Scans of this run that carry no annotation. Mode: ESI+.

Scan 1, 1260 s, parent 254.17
[236.028,100];
[184.093,33];
[208.090,28];
[101.030,27];
[147.004,25];
[178.165,25];
[149.172,23];
[148.150,23];
[205.198,20];
[178.864,19];
[218.994,17];
[87.979,16];
[193.782,14];
[85.063,14];
[107.122,13];
[212.759,13];
[182.966,12];
[125.958,12];
[226.197,10];
[161.050,10];
[159.113,10];
[100.115,9];
[137.162,9];
[239.113,8];
[124.914,8];
[150.050,8];
[130.043,7];
[168.129,7]

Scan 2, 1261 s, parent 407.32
[389.172,100];
[371.066,75];
[363.326,39];
[247.181,34];
[319.171,25];
[185.238,21];
[226.204,20];
[266.809,19];
[264.061,17];
[206.917,16];
[347.205,13];
[284.000,12];
[202.041,12];
[361.424,12];
[377.114,12];
[326.053,12];
[306.880,12];
[199.943,11];
[179.195,11];
[168.033,9];
[338.939,9];
[297.110,9];
[391.277,9];
[204.950,8];
[388.305,8];
[281.193,7];
[375.785,7];
[159.132,7]

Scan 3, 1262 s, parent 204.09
[186.012,100];
[126.081,39];
[168.057,35];
[148.053,20];
[80.901,20];
[161.990,12];
[176.138,11];
[174.104,10];
[189.223,10];
[71.999,6];
[188.113,4];
[133.962,4];
[187.044,4];
[82.869,3]

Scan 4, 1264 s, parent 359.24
[341.226,100];
[313.125,44];
[301.068,30];
[295.164,25];
[277.247,23];
[217.102,22];
[265.142,19];
[317.092,18];
[318.177,16];
[327.289,14];
[323.248,14];
[300.058,14];
[320.391,13];
[186.122,13];
[284.197,11];
[157.070,10];
[238.008,10];
[263.312,9];
[218.035,9];
[235.081,8];
[233.192,8];
[198.966,6];
[243.197,6];
[264.215,6];
[290.949,5];
[261.141,5];
[314.962,5];
[206.968,5]

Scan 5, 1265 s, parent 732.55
[696.333,100];
[673.301,71];
[652.200,52];
[694.243,45];
[713.891,38];
[697.282,34];
[587.467,21];
[715.390,18];
[576.083,5]

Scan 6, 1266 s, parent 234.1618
[163.124,100];
[198.097,75];
[181.040,65];
[80.952,10];
[121.015,10];
[110.873,8];
[215.996,7];
[97.027,6];
[127.996,6];
[122.917,4];
[107.039,4];
[125.103,4];
[176.156,4];
[135.063,3];
[141.984,3];
[82.886,3];
[95.054,3];
[108.919,3];
[137.091,3]

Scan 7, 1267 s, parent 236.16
[163.188,100];
[198.183,90];
[181.112,60];
[218.136,26];
[138.087,9];
[121.057,9];
[123.143,9];
[219.057,8];
[113.971,8];
[125.107,8];
[139.082,7];
[176.124,5];
[92.945,5];
[180.146,4];
[111.061,4];
[142.068,4];
[94.920,3];
[107.097,3];
[99.031,3];
[168.028,2];
[178.164,2];
[200.238,2];
[156.027,2];
[86.096,2]

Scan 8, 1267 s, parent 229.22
[211.130,100];
[193.218,19];
[97.058,14];
[170.146,11];
[197.193,10];
[201.070,9];
[83.087,8];
[150.011,6];
[186.832,6];
[169.164,6];
[173.176,5];
[157.165,5];
[215.065,5];
[213.156,4];
[212.171,3];
[137.043,3];
[159.038,2];
[144.965,2];
[183.942,2]

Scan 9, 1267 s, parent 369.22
[352.258,100];
[325.242,86];
[351.044,66];
[314.996,56];
[322.843,55];
[213.051,40];
[340.176,38];
[342.305,38];
[249.015,31];
[261.142,29];
[323.836,29];
[266.179,26];
[326.111,24];
[311.091,21];
[305.339,21];
[269.192,15];
[253.031,15];
[218.249,14];
[236.252,13];
[297.116,12];
[313.124,12];
[163.128,11];
[131.113,10];
[353.362,9];
[199.126,6];
[176.083,5];
[314.083,5];
[286.083,5]

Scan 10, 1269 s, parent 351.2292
[332.981,100];
[296.993,74];
[279.231,39];
[233.127,24];
[287.085,21];
[215.087,14];
[251.154,13];
[265.279,12];
[182.971,10];
[334.061,9];
[295.272,9];
[315.393,6];
[293.068,6];
[304.995,5];
[201.058,5];
[269.213,5];
[291.085,5];
[225.171,4];
[135.091,4];
[247.189,3];
[212.173,3];
[235.094,2];
[122.950,2]

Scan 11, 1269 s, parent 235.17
[164.108,100];
[199.247,74];
[181.969,63];
[121.957,20];
[217.107,19];
[179.190,19];
[162.996,13];
[189.193,9];
[106.893,7];
[83.119,7];
[136.039,7];
[98.138,6];
[143.069,6];
[119.147,6];
[94.908,6];
[167.146,5];
[124.108,4];
[99.096,4];
[193.946,3];
[115.102,3];
[81.985,3];
[115.872,3];
[120.994,3];
[111.998,3];
[171.167,3];
[204.207,3];
[176.998,2];
[114.042,2]

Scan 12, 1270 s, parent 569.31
[524.203,100];
[533.556,50];
[551.323,40];
[507.183,39];
[273.247,27];
[426.368,26];
[399.331,16];
[540.250,6];
[541.461,6];
[433.417,3]

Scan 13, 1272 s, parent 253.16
[235.066,100];
[203.167,86];
[207.134,27];
[120.939,24];
[135.035,24];
[147.127,23];
[101.072,20];
[183.085,18];
[117.134,10];
[107.930,9];
[164.920,8];
[161.089,8];
[98.090,8];
[108.918,8];
[151.036,7];
[223.026,7];
[176.168,6];
[211.781,6];
[192.885,6];
[143.035,6];
[224.870,5];
[83.117,5];
[138.949,4];
[163.042,3]

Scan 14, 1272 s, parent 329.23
[311.331,100];
[285.086,73];
[273.315,43];
[270.894,43];
[232.933,35];
[125.073,29];
[297.311,19];
[299.246,19];
[288.073,19];
[284.122,14];
[230.197,14];
[205.951,13];
[238.037,12];
[254.799,12];
[129.053,10];
[315.120,9];
[150.942,9];
[256.108,9];
[195.113,8];
[215.121,5];
[217.083,5];
[147.167,4];
[177.917,4];
[256.833,3]

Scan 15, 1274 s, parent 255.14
[227.137,100];
[237.089,61];
[205.220,30];
[199.010,20];
[151.059,17];
[149.075,11];
[209.086,5];
[95.022,4];
[213.165,4];
[134.924,3];
[167.194,3];
[238.080,3];
[241.170,3];
[159.183,2];
[195.135,2];
[91.086,2];
[108.869,2];
[129.163,2]

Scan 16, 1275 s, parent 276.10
[258.136,100];
[232.194,40];
[240.159,36];
[234.236,27];
[248.195,24];
[147.036,16];
[197.072,15];
[245.205,13];
[242.187,13];
[206.148,12];
[260.159,11];
[180.118,9];
[244.252,8];
[203.084,8];
[163.075,8];
[136.146,8];
[189.973,7];
[138.075,7];
[218.200,7];
[256.921,6];
[164.213,6];
[184.111,5];
[149.037,4];
[170.110,4];
[143.112,3];
[231.192,3];
[142.114,3];
[200.120,3]

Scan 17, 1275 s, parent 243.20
[225.174,100];
[207.205,61];
[226.172,38];
[197.081,28];
[215.246,25];
[101.068,25];
[172.221,17];
[157.067,13];
[212.196,12];
[184.173,12];
[199.178,12];
[202.250,10];
[198.169,10];
[183.203,9];
[145.993,9];
[179.135,8];
[189.212,8];
[90.864,7];
[102.941,6];
[129.051,6];
[120.083,3];
[124.167,2]

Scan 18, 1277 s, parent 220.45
[202.122,100];
[177.123,38];
[203.190,34];
[170.053,26];
[153.059,26];
[173.994,22];
[164.203,16];
[204.063,14];
[146.072,13];
[191.196,13];
[184.831,11];
[165.042,10];
[206.193,8];
[161.200,8];
[123.002,6];
[148.095,6];
[188.867,6];
[133.027,6];
[180.217,4];
[137.167,2];
[193.167,2]

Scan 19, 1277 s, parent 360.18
[342.146,100];
[343.228,32];
[312.325,30];
[314.238,22];
[360.183,17];
[255.073,15];
[209.107,13];
[294.188,10];
[315.295,9];
[285.173,9];
[201.221,8];
[317.079,8];
[341.296,8];
[106.141,7];
[315.888,5];
[227.223,5];
[169.085,5];
[299.116,4];
[124.947,4];
[346.075,4];
[297.249,3];
[188.204,3];
[258.136,3];
[287.951,3];
[205.209,2];
[280.278,2];
[170.200,2];
[235.208,2]

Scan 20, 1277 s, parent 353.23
[335.234,100];
[297.275,15];
[336.228,13];
[296.732,11];
[251.073,10];
[306.879,10];
[279.200,9];
[294.233,8];
[221.026,7];
[293.167,6];
[318.204,6];
[295.170,6];
[246.253,5];
[233.086,5];
[176.018,5];
[308.147,5];
[211.059,5];
[179.225,4];
[310.291,4];
[289.207,3];
[316.874,3];
[196.123,3];
[296.122,3];
[113.111,2];
[217.031,2]

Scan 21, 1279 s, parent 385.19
[349.148,100];
[366.903,74];
[277.082,23];
[313.217,22];
[341.394,19];
[279.080,11];
[366.351,9];
[330.930,8];
[161.133,8];
[264.174,7];
[343.289,6];
[369.367,4];
[220.952,3];
[312.212,2];
[297.170,2]

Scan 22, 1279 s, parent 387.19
[369.024,100];
[351.075,30];
[313.302,17];
[342.142,17];
[283.283,16];
[301.231,13];
[337.307,12];
[315.058,11];
[359.168,11];
[118.156,10];
[181.157,9];
[370.453,6];
[245.199,5];
[240.922,5];
[333.336,5];
[325.214,4];
[273.054,3];
[161.890,2]

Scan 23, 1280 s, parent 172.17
[130.018,100];
[116.082,45];
[130.881,16];
[154.041,9];
[95.898,9];
[131.882,7];
[112.047,7];
[73.050,3];
[88.034,3];
[142.167,2]

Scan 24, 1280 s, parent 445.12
[318.077,100];
[426.828,59];
[319.154,40];
[399.172,29];
[313.257,28];
[425.943,21];
[341.288,20];
[284.074,18];
[300.366,18];
[208.918,16];
[409.210,15];
[416.506,13];
[427.455,12];
[269.161,12];
[430.287,12];
[261.067,10];
[400.285,9];
[401.809,9];
[280.226,8];
[146.961,6];
[401.303,5];
[360.044,5];
[263.283,4];
[183.131,4];
[351.024,4];
[338.040,2]

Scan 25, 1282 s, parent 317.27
[299.274,100];
[275.133,21];
[149.047,13];
[193.144,12];
[248.934,9];
[273.019,9];
[300.082,8];
[284.929,8];
[288.754,7];
[257.195,7];
[281.156,6];
[270.871,6];
[191.871,5];
[199.157,5];
[232.286,5];
[229.033,5];
[181.084,4];
[259.118,4];
[218.221,3];
[117.051,3];
[173.199,3];
[272.340,3];
[246.281,2];
[207.113,2]

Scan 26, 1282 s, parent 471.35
[453.289,100];
[428.175,33];
[396.069,28];
[313.216,22];
[424.868,21];
[379.302,20];
[426.203,20];
[387.319,17];
[341.263,16];
[391.011,15];
[411.040,15];
[421.261,14];
[447.362,14];
[277.207,12];
[293.030,11];
[409.031,11];
[319.024,11];
[434.995,10];
[386.783,8];
[413.106,8];
[315.111,8];
[217.890,7];
[231.214,6];
[264.167,5];
[388.833,3]

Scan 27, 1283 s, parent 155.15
[72.948,100];
[113.912,39];
[137.017,21];
[98.866,5];
[98.053,4];
[94.873,3]

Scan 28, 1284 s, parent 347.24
[329.191,100];
[247.005,12];
[288.212,10];
[319.079,10];
[214.035,9];
[219.205,8];
[324.784,6];
[311.133,4];
[302.333,4];
[174.193,4];
[267.259,4];
[260.188,4];
[233.243,3];
[152.141,3];
[305.270,3];
[222.140,3];
[201.154,3];
[287.133,3];
[283.175,3];
[291.286,3];
[241.170,3];
[286.279,3];
[304.177,3];
[303.230,2]

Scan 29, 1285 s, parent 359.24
[341.090,100];
[331.292,16];
[313.107,16];
[332.283,12];
[287.169,11];
[271.221,11];
[342.264,9];
[259.052,8];
[276.333,8];
[189.112,7];
[322.994,7];
[305.073,7];
[246.182,7];
[137.054,7];
[157.183,6];
[231.111,6];
[313.972,6];
[298.114,6];
[216.228,5];
[273.209,5];
[301.203,5];
[217.987,4];
[244.050,4];
[106.913,4];
[318.290,4];
[125.046,4];
[217.039,3];
[151.046,3]

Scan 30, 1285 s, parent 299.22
[281.192,100];
[240.284,10];
[253.199,10];
[282.214,7];
[257.025,7];
[197.085,6];
[271.149,5];
[157.059,4];
[160.146,4];
[241.270,4];
[214.257,4];
[255.229,4];
[263.076,3];
[199.203,3];
[205.069,2];
[146.034,2];
[264.033,2];
[257.947,2];
[138.823,2];
[211.866,2]

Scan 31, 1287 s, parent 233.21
[233.208,100];
[107.076,34];
[205.198,32];
[215.144,15];
[88.983,14];
[191.151,14];
[203.253,13];
[165.131,8];
[173.035,8];
[189.227,7];
[134.144,6];
[190.015,6];
[176.065,5];
[127.118,5];
[192.248,3];
[199.945,2];
[187.029,2];
[216.138,2];
[201.944,2];
[94.953,2];
[218.112,2];
[153.167,1]

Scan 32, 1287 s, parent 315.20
[297.027,100];
[241.170,27];
[251.265,24];
[269.246,22];
[191.135,19];
[299.993,15];
[200.855,15];
[131.151,12];
[279.246,10];
[298.134,9];
[246.184,8];
[255.317,7];
[214.909,7];
[257.280,5];
[221.199,4];
[234.155,4];
[285.255,4];
[259.216,2];
[179.118,2];
[216.052,2];
[285.869,2]

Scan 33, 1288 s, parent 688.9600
[671.415,100];
[644.250,88];
[624.986,77];
[559.365,73];
[642.910,71];
[315.168,51];
[422.082,50];
[607.064,48];
[669.985,39];
[569.321,36];
[526.294,28];
[561.137,19];
[254.862,16];
[645.054,15]

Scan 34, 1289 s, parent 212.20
[130.045,100];
[156.108,13];
[82.960,10];
[194.143,4];
[152.984,2]

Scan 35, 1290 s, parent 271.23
[254.220,100];
[253.071,79];
[235.262,70];
[239.264,69];
[213.198,57];
[125.099,54];
[217.224,50];
[256.051,50];
[230.056,35];
[243.208,32];
[225.206,32];
[255.030,29];
[170.977,27];
[226.237,25];
[85.112,17];
[133.037,16];
[212.028,14];
[183.193,9];
[139.111,8];
[196.951,8];
[209.210,6];
[238.167,4];
[134.000,4];
[214.250,4]

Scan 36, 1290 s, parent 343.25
[325.197,100];
[311.091,51];
[310.257,35];
[299.131,32];
[285.356,30];
[326.372,26];
[172.123,18];
[269.143,17];
[283.243,17];
[109.079,16];
[286.281,15];
[297.125,12];
[263.281,12];
[230.860,10];
[301.037,10];
[293.136,8];
[211.000,4];
[110.000,3];
[140.083,2]

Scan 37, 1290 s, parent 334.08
[316.173,100];
[315.140,38];
[289.269,25];
[332.000,11];
[216.923,10];
[301.980,7];
[292.240,7];
[288.178,7];
[290.118,7];
[306.199,7];
[154.030,6];
[270.241,6];
[311.086,6];
[193.086,5];
[203.994,5];
[243.119,5];
[299.276,5];
[214.049,4];
[248.288,4];
[272.055,3]

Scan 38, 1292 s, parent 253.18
[197.031,100];
[203.131,26];
[235.062,16];
[183.090,10];
[163.081,7];
[204.142,7];
[195.097,7];
[177.024,6];
[167.005,5];
[211.191,4];
[133.100,4];
[139.116,3];
[180.860,3];
[101.098,3];
[207.080,3];
[201.157,2];
[209.269,2]

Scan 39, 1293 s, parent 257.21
[239.147,100];
[221.091,30];
[229.125,19];
[211.204,18];
[202.219,10];
[212.208,10];
[215.037,8];
[198.146,8];
[155.974,8];
[214.138,8];
[224.923,7];
[213.010,6];
[133.154,5];
[113.086,5];
[154.946,4];
[98.910,4];
[144.130,3];
[149.115,3];
[182.038,3];
[228.127,3];
[243.291,2];
[118.870,2];
[239.954,2]

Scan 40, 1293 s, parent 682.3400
[604.997,100];
[462.414,76];
[325.266,66];
[428.922,54];
[663.266,45];
[482.253,41];
[664.193,29];
[501.367,19];
[566.967,15];
[300.167,8];
[509.417,6]

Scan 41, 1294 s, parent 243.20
[225.049,100];
[184.104,14];
[207.173,14];
[214.265,12];
[203.051,4];
[189.167,3];
[205.201,2];
[142.114,2]

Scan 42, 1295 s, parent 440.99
[423.281,100];
[377.051,81];
[422.133,73];
[405.265,45];
[397.056,44];
[424.183,34];
[396.233,28];
[275.261,28];
[397.756,28];
[279.927,24];
[179.038,18];
[318.083,16];
[369.444,15];
[384.116,14];
[359.087,13];
[386.191,11];
[380.276,11];
[381.192,9];
[252.046,8];
[291.285,8];
[337.000,5];
[383.333,4];
[303.333,3];
[224.000,2]

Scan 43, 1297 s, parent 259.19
[146.868,100];
[240.935,65];
[129.018,38];
[242.185,17];
[213.108,14];
[110.961,10];
[231.208,9];
[217.150,7];
[167.074,5];
[216.169,5];
[197.129,4];
[240.282,4];
[180.826,4];
[199.234,4];
[118.953,3];
[106.083,3];
[109.117,3];
[218.231,3];
[171.167,3];
[161.954,2];
[175.930,2];
[228.029,2];
[161.071,2];
[202.145,2];
[167.820,2];
[184.194,2];
[243.166,2];
[214.908,2]

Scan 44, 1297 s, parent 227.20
[209.171,100];
[109.109,50];
[168.005,40];
[191.207,37];
[158.931,36];
[171.066,32];
[135.023,22];
[199.066,18];
[209.753,18];
[117.061,16];
[183.060,16];
[81.090,14];
[213.086,14];
[179.805,14];
[210.267,14];
[149.037,13];
[184.138,12];
[150.156,10];
[212.164,9];
[73.074,8];
[139.135,8];
[127.112,7];
[128.962,6];
[93.116,6];
[70.952,5];
[141.950,5];
[148.117,4];
[85.043,4]

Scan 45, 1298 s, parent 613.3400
[571.251,100];
[468.405,66];
[407.373,43];
[604.205,35];
[484.974,31];
[460.444,26];
[396.291,23]

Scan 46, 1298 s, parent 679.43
[661.196,100];
[640.033,80];
[507.500,76];
[548.363,44];
[619.082,35];
[514.339,31];
[493.074,22];
[559.250,22];
[517.446,18];
[359.028,15];
[505.295,14];
[489.291,10];
[617.333,9];
[643.458,8]

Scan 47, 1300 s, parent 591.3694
[419.430,100];
[572.853,55];
[464.143,43];
[493.651,35];
[555.145,30];
[416.259,27];
[529.223,27];
[420.258,19];
[361.030,16];
[528.034,13];
[533.279,8];
[463.117,6]

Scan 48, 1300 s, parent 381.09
[363.001,100];
[216.957,40];
[279.078,33];
[353.411,26];
[306.922,21];
[289.007,21];
[121.116,20];
[293.258,17];
[337.740,15];
[362.334,11];
[317.328,11];
[234.082,11];
[308.699,9];
[247.113,8];
[268.248,8];
[323.808,7];
[170.199,6];
[133.000,3];
[269.333,3];
[122.000,3];
[325.333,3];
[184.917,2]

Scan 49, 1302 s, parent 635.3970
[463.274,100];
[591.393,24];
[600.245,23];
[574.950,18];
[617.366,13];
[537.045,8];
[566.917,4]

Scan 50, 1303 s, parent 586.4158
[569.384,100];
[542.122,72];
[550.230,26];
[458.184,21];
[369.321,14];
[567.947,11];
[528.466,8];
[558.417,4];
[401.083,3]

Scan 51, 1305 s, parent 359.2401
[341.148,100];
[342.128,31];
[236.968,28];
[254.145,22];
[340.407,22];
[313.215,19];
[271.197,19];
[243.185,14];
[218.909,14];
[257.016,11];
[259.310,11];
[291.175,10];
[242.116,10];
[193.121,9];
[311.996,9];
[275.338,9];
[229.153,8];
[323.207,7];
[271.843,7];
[191.989,7];
[288.282,7];
[165.047,6];
[300.298,6];
[217.276,5];
[138.084,5];
[301.370,5];
[258.109,4];
[185.052,4]

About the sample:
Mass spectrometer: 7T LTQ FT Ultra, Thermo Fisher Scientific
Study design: Dissolved organic matter in reef seawater was profiled to test how sponge metabolism changes its composition. Seawater entering (inhalant) and exiting (exhalent) two Caribbean sponge species was compared with off reef seawater.
Run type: pooled QC
Method: reverse phase LC, positive ESI, FT-ICR
Project: MetaboLights MTBLS281 - GNPS Sponge exhalent seawater contains a unique chemical profile of dissolved organic matter
